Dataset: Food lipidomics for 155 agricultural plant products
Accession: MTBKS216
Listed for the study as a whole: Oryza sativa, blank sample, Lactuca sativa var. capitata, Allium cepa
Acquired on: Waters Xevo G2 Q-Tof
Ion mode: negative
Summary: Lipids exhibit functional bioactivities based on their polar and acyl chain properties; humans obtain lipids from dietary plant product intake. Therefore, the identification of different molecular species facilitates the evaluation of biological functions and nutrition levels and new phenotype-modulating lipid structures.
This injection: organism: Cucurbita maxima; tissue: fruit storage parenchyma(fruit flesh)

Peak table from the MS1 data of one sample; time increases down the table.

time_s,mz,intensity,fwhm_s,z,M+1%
123,144.882,3.0e2,2,-,-
123,137.009,2.7e2,7,-,-
124,1021.548,3.7e2,3,-,-
124,257.821,3.6e2,2,-,-
124,182.920,3.4e2,2,-,-
124,134.037,2.4e2,3,-,-
124,141.868,2.3e2,2,-,-
124,324.719,2.3e2,2,-,-
125,987.599,2.9e2,3,-,-
125,189.857,3.2e2,2,-,-
125,221.840,5.1e2,2,-,-
125,872.535,3.5e2,6,-,-
125,143.867,2.8e2,2,-,-
126,859.486,2.8e2,2,1,50
126,252.999,2.4e2,2,-,-
126,657.224,3.6e2,3,-,-
126,143.863,2.9e2,2,-,-
126,868.496,2.2e2,4,-,-
126,823.469,5.8e2,3,-,-
126,862.488,2.2e2,3,-,-
126,805.513,2.2e2,2,-,-
126,864.500,3.2e2,2,-,-
126,672.482,2.2e2,1,-,-
127,199.804,3.5e2,2,-,-
127,821.495,3.2e2,3,-,-
127,1013.576,2.9e2,3,-,-
127,856.528,2.5e2,6,-,-
127,970.569,4.2e2,3,-,-
127,671.467,3.8e2,3,-,-
127,870.519,2.3e2,3,-,-
127,695.463,2.2e2,3,-,-
127,879.488,4.5e2,2,-,-
127,869.537,2.7e2,3,-,-
127,859.457,2.7e2,2,-,-
127,1149.638,2.4e2,6,-,-
128,144.882,2.4e2,3,-,-
128,664.419,2.4e2,3,-,-
128,106.040,2.3e2,4,-,-
129,164.833,2.8e2,4,-,-
129,872.515,5.3e2,5,-,-
130,662.328,5.5e2,5,-,-
130,662.339,6.1e2,6,-,-
130,602.343,5.0e2,3,-,-
130,756.295,3.8e2,3,-,-
130,613.380,3.8e2,4,-,-
131,563.339,4.0e2,6,-,-
131,849.489,3.5e2,3,-,-
131,791.470,2.4e2,4,-,-
132,137.009,2.6e2,3,-,-
132,849.501,3.7e2,4,-,-
132,863.494,3.1e2,2,-,-
133,669.451,6.0e2,5,-,-
133,861.486,4.9e2,5,-,-
133,564.344,2.4e2,5,-,-
133,1005.563,2.2e2,3,-,-
133,671.464,7.4e2,3,-,-
133,869.534,2.9e2,3,1,85
134,807.464,3.0e2,1,-,-
134,771.438,2.8e2,2,-,-
134,693.444,2.6e2,1,-,-
134,695.460,3.0e2,5,-,-
134,144.879,2.8e2,3,-,-
134,773.464,2.2e2,3,-,-
134,1017.583,3.6e2,4,-,-
134,670.453,3.6e2,2,-,-
134,187.862,3.4e2,2,-,-
134,322.711,2.6e2,2,-,-
134,969.587,4.7e2,1,1,49
134,869.513,4.6e2,2,-,-
134,859.521,3.7e2,2,-,-
134,868.516,2.8e2,4,-,-
134,180.925,2.7e2,3,-,-
134,1002.558,2.6e2,3,-,-
134,1001.550,2.4e2,3,-,-
135,1033.596,2.2e2,3,-,-
135,221.841,7.1e2,3,-,-
135,691.435,3.4e2,2,-,-
135,853.535,2.6e2,2,-,-
135,1011.554,4.9e2,3,-,-
135,1001.572,3.6e2,3,-,-
135,969.567,2.8e2,2,-,-
135,1005.536,2.4e2,2,-,-
136,987.588,6.7e2,4,-,-
136,162.839,5.0e2,5,-,-
136,1003.564,4.1e2,2,-,-
136,137.005,2.2e2,1,-,-
136,693.462,2.2e2,2,-,-
136,985.568,3.4e2,2,-,-
136,874.543,6.4e2,2,-,-
136,715.418,2.6e2,2,-,-
136,219.846,6.9e2,5,-,-
136,253.000,3.1e2,3,-,-
136,1021.553,2.9e2,2,-,-
136,886.504,2.4e2,2,-,-
137,987.599,6.6e2,2,-,-
137,971.578,2.6e2,4,-,-
137,873.531,2.2e2,4,-,-
137,144.881,3.0e2,2,-,-
137,297.240,2.6e2,2,-,-
137,888.525,4.8e2,4,-,-
